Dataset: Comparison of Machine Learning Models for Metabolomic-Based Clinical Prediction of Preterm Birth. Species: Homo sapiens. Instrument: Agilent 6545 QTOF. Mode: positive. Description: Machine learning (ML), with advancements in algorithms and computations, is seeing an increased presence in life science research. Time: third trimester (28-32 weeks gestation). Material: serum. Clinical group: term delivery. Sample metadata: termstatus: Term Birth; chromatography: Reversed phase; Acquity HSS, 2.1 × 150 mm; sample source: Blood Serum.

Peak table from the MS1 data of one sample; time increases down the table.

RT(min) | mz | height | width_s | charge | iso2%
10.35 | 113.963 | 2.9e2 | 10 | - | -
10.35 | 64.016 | 2.6e2 | 3 | - | -
10.36 | 542.348 | 2.7e2 | 4 | - | -
10.37 | 90.976 | 3.2e2 | 5 | - | -
10.37 | 100.075 | 3.0e2 | 7 | - | -
10.37 | 438.296 | 8.7e2 | 4 | - | -
10.37 | 399.174 | 5.3e2 | 3 | - | -
10.38 | 460.276 | 3.5e2 | 3 | - | -
10.38 | 591.406 | 5.1e2 | 10 | - | -
10.38 | 658.417 | 4.4e2 | 12 | - | -
10.38 | 224.094 | 4.0e2 | 3 | - | -
10.39 | 402.257 | 7.7e2 | 12 | - | -
10.39 | 249.184 | 6.0e2 | 3 | - | -
10.39 | 516.853 | 4.9e2 | 13 | - | -
10.39 | 250.178 | 3.4e2 | 2 | - | -
10.39 | 140.995 | 2.7e2 | 3 | - | -
10.41 | 531.351 | 6.3e2 | 3 | - | -
10.41 | 145.954 | 3.3e2 | 13 | - | -
10.42 | 285.152 | 9.3e2 | 3 | - | -
10.42 | 70.493 | 4.9e2 | 22 | - | -
10.42 | 519.832 | 7.0e2 | 13 | 2 | -
10.43 | 489.338 | 4.5e2 | 3 | - | -
10.43 | 64.016 | 2.7e2 | 3 | - | -
10.43 | 263.197 | 8.3e2 | 6 | - | -
10.43 | 781.526 | 5.0e2 | 11 | - | -
10.43 | 247.226 | 3.7e2 | 2 | - | -
10.43 | 636.905 | 3.7e2 | 10 | - | -
10.44 | 445.312 | 7.1e2 | 4 | - | -
10.45 | 289.640 | 9.6e2 | 6 | - | -
10.45 | 636.404 | 5.5e2 | 13 | - | -
10.45 | 402.759 | 3.9e2 | 7 | - | -
10.46 | 250.177 | 2.8e2 | 2 | - | -
10.46 | 96.960 | 2.7e2 | 3 | - | -
10.47 | 290.142 | 3.8e2 | 4 | - | -
10.48 | 290.639 | 5.1e2 | 4 | - | -
10.48 | 104.106 | 4.3e2 | 6 | - | -
10.48 | 249.124 | 6.2e2 | 3 | - | -
10.49 | 459.293 | 8.3e2 | 3 | - | -
10.49 | 504.348 | 3.7e2 | 3 | - | -
10.49 | 299.161 | 7.1e2 | 3 | - | -
10.49 | 482.359 | 4.4e2 | 7 | - | -
10.49 | 90.976 | 3.3e2 | 11 | - | -
10.50 | 476.319 | 5.4e2 | 4 | - | -
10.50 | 319.224 | 3.8e2 | 8 | - | -
10.50 | 160.949 | 2.8e2 | 3 | - | -
10.50 | 298.345 | 4.4e2 | 34 | - | -
10.50 | 494.840 | 4.1e2 | 11 | - | -
10.50 | 110.008 | 3.8e2 | 10 | - | -
10.50 | 480.343 | 3.4e2 | 4 | - | -
10.51 | 78.999 | 4.5e2 | 15 | - | -
10.52 | 614.893 | 4.7e2 | 13 | - | -
10.53 | 156.890 | 3.2e2 | 5 | - | -
10.53 | 283.187 | 4.1e2 | 4 | - | -
10.54 | 614.391 | 7.1e2 | 11 | - | -
10.54 | 547.379 | 3.2e2 | 4 | - | -
10.54 | 154.966 | 3.0e2 | 7 | - | -
10.55 | 737.500 | 5.3e2 | 12 | - | -
10.56 | 145.954 | 3.9e2 | 5 | - | -
10.58 | 397.197 | 5.9e2 | 6 | - | -
10.59 | 140.995 | 3.1e2 | 5 | - | -
10.59 | 738.504 | 2.8e2 | 2 | - | -
10.60 | 138.980 | 4.5e2 | 128 | - | -
10.63 | 184.885 | 3.5e2 | 2 | - | -
10.63 | 112.018 | 2.7e2 | 2 | - | -
10.63 | 592.378 | 9.2e2 | 12 | - | -
10.63 | 140.951 | 7.6e2 | 85 | - | -
10.64 | 124.964 | 8.6e2 | 185 | - | -
10.64 | 317.208 | 4.3e2 | 3 | - | -
10.64 | 225.911 | 2.9e2 | 5 | - | -
10.64 | 70.494 | 4.3e2 | 12 | - | -
10.64 | 236.164 | 3.9e2 | 2 | - | -
10.65 | 262.143 | 6.7e2 | 4 | - | -
10.65 | 156.890 | 3.3e2 | 5 | - | -
10.65 | 592.880 | 4.9e2 | 11 | - | -
10.65 | 472.827 | 4.5e2 | 12 | - | -
10.65 | 147.030 | 3.3e2 | 9 | - | -
10.65 | 299.161 | 3.3e2 | 2 | - | -
10.65 | 197.915 | 3.2e2 | 4 | - | -
10.66 | 421.231 | 9.6e2 | 3 | - | -
10.66 | 101.070 | 4.4e2 | 12 | - | -
10.66 | 184.003 | 3.6e2 | 10 | - | -
10.66 | 589.901 | 2.9e2 | 6 | - | -
10.66 | 475.806 | 6.3e2 | 12 | - | -
10.67 | 464.312 | 8.3e2 | 6 | - | -
10.69 | 570.364 | 8.6e2 | 14 | - | -
10.69 | 132.004 | 3.3e2 | 1 | - | -
10.69 | 117.959 | 3.0e2 | 10 | - | -
10.70 | 85.941 | 3.5e2 | 23 | - | -
10.70 | 110.008 | 3.4e2 | 3 | - | -
10.71 | 283.223 | 4.6e2 | 12 | - | -
10.71 | 415.301 | 3.7e2 | 14 | - | -
10.71 | 71.990 | 3.3e2 | 4 | - | -
10.72 | 570.866 | 5.3e2 | 16 | - | -
10.73 | 693.474 | 4.4e2 | 9 | - | -
10.73 | 140.995 | 3.1e2 | 8 | - | -
10.74 | 64.016 | 3.2e2 | 6 | - | -
10.74 | 132.004 | 2.9e2 | 4 | - | -
10.75 | 567.886 | 4.2e2 | 10 | - | -
10.75 | 90.976 | 4.1e2 | 17 | - | -
10.75 | 371.275 | 8.5e2 | 14 | - | -
